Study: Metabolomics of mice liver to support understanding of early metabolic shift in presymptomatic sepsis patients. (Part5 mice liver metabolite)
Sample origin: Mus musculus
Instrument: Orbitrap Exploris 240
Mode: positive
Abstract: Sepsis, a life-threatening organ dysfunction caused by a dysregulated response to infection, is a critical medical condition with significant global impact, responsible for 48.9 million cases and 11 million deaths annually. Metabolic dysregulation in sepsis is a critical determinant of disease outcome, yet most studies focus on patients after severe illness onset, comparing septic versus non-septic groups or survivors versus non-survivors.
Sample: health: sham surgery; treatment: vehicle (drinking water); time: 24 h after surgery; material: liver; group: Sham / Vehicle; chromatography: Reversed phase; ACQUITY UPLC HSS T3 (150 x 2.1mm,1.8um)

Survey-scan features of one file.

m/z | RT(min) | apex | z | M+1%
517.778 | 13.67 | 7.8e4 | - | -
480.390 | 13.69 | 9.4e4 | - | -
469.329 | 13.69 | 7.8e4 | - | -
672.526 | 13.72 | 9.8e4 | - | -
415.211 | 13.74 | 8.4e4 | - | -
270.279 | 13.74 | 8.0e4 | - | -
366.373 | 13.75 | 2.7e5 | 1 | 26
340.394 | 13.75 | 1.2e5 | - | -
379.282 | 13.77 | 9.8e4 | - | -
347.125 | 13.77 | 8.2e4 | - | -
628.499 | 13.78 | 1.5e5 | - | -
483.816 | 13.78 | 9.6e4 | - | -
701.410 | 13.78 | 8.2e4 | - | -
183.174 | 13.79 | 7.8e4 | - | -
609.380 | 13.80 | 8.9e4 | - | -
568.442 | 13.81 | 8.0e4 | - | -
584.473 | 13.82 | 2.2e5 | - | -
281.246 | 13.82 | 1.1e5 | - | -
601.374 | 13.82 | 8.6e4 | - | -
551.346 | 13.83 | 7.6e4 | - | -
343.296 | 13.87 | 7.7e4 | - | -
540.447 | 13.91 | 2.3e5 | 1 | 31
308.295 | 13.91 | 1.1e5 | - | -
136.990 | 13.91 | 8.4e4 | - | -
359.243 | 13.91 | 7.7e4 | - | -
87.083 | 13.94 | 5.1e5 | - | -
701.410 | 13.95 | 7.9e4 | - | -
496.421 | 13.97 | 2.8e5 | 1 | 36
565.854 | 13.97 | 7.8e4 | - | -
477.301 | 13.98 | 8.3e4 | - | -
452.395 | 14.04 | 2.9e5 | 1 | 24
568.442 | 14.05 | 8.5e4 | - | -
513.322 | 14.06 | 8.5e4 | - | -
654.259 | 14.07 | 5.6e5 | - | -
303.289 | 14.07 | 2.6e5 | - | -
391.342 | 14.08 | 9.6e4 | - | -
408.368 | 14.09 | 2.0e5 | - | -
495.224 | 14.11 | 8.8e4 | - | -
650.307 | 14.12 | 1.1e5 | - | -
518.369 | 14.12 | 1.1e5 | - | -
88.022 | 14.12 | 8.1e4 | - | -
483.816 | 14.13 | 9.1e5 | - | -
294.920 | 14.13 | 7.9e5 | - | -
489.806 | 14.13 | 7.4e5 | - | -
517.837 | 14.13 | 7.2e5 | - | -
453.785 | 14.13 | 6.2e5 | - | -
501.827 | 14.13 | 5.2e5 | - | -
521.773 | 14.13 | 3.5e5 | - | -
468.817 | 14.13 | 2.4e5 | - | -
347.316 | 14.13 | 1.3e5 | - | -
181.987 | 14.13 | 9.1e4 | - | -
670.233 | 14.14 | 2.6e5 | - | -
364.342 | 14.14 | 1.5e5 | - | -
109.065 | 14.14 | 7.8e4 | - | -
649.303 | 14.16 | 3.6e5 | - | -
655.262 | 14.16 | 2.0e5 | - | -
297.279 | 14.16 | 1.9e5 | - | -
244.227 | 14.16 | 7.8e4 | - | -
337.272 | 14.17 | 8.6e4 | - | -
440.869 | 14.18 | 7.8e4 | - | -
495.796 | 14.19 | 9.9e4 | - | -
632.277 | 14.20 | 2.5e5 | 1 | 29
554.410 | 14.20 | 8.7e4 | - | -
517.778 | 14.22 | 7.9e4 | - | -
488.822 | 14.23 | 5.8e5 | - | -
469.799 | 14.23 | 2.5e5 | - | -
481.817 | 14.23 | 2.1e5 | - | -
502.839 | 14.23 | 1.9e5 | - | -
548.452 | 14.23 | 1.7e5 | - | -
70.073 | 14.23 | 8.9e4 | - | -
467.802 | 14.23 | 8.1e4 | - | -
369.384 | 14.23 | 7.7e4 | - | -
477.301 | 14.26 | 7.9e4 | - | -
343.296 | 14.26 | 7.7e4 | - | -
87.083 | 14.28 | 5.2e5 | - | -
671.236 | 14.28 | 8.2e4 | - | -
470.812 | 14.29 | 9.8e5 | - | -
483.816 | 14.29 | 8.2e5 | - | -
294.920 | 14.29 | 5.9e5 | - | -
517.837 | 14.29 | 5.3e5 | - | -
488.822 | 14.29 | 4.7e5 | - | -
507.794 | 14.29 | 3.7e5 | - | -
152.969 | 14.29 | 9.0e4 | - | -
503.822 | 14.36 | 6.6e5 | - | -
691.350 | 14.39 | 9.6e4 | - | -
407.186 | 14.41 | 9.1e4 | - | -
341.268 | 14.42 | 9.2e4 | - | -
229.143 | 14.42 | 8.9e4 | - | -
143.070 | 14.44 | 7.7e4 | - | -
356.279 | 14.46 | 1.6e5 | - | -
511.327 | 14.46 | 8.9e4 | - | -
475.173 | 14.47 | 1.1e5 | - | -
503.822 | 14.48 | 9.8e5 | - | -
471.795 | 14.48 | 5.0e5 | - | -
470.812 | 14.48 | 4.0e5 | - | -
816.590 | 14.48 | 8.8e4 | - | -
491.309 | 14.48 | 8.7e4 | - | -
543.842 | 14.48 | 8.5e4 | - | -
291.195 | 14.48 | 8.2e4 | - | -
210.110 | 14.48 | 7.7e4 | - | -
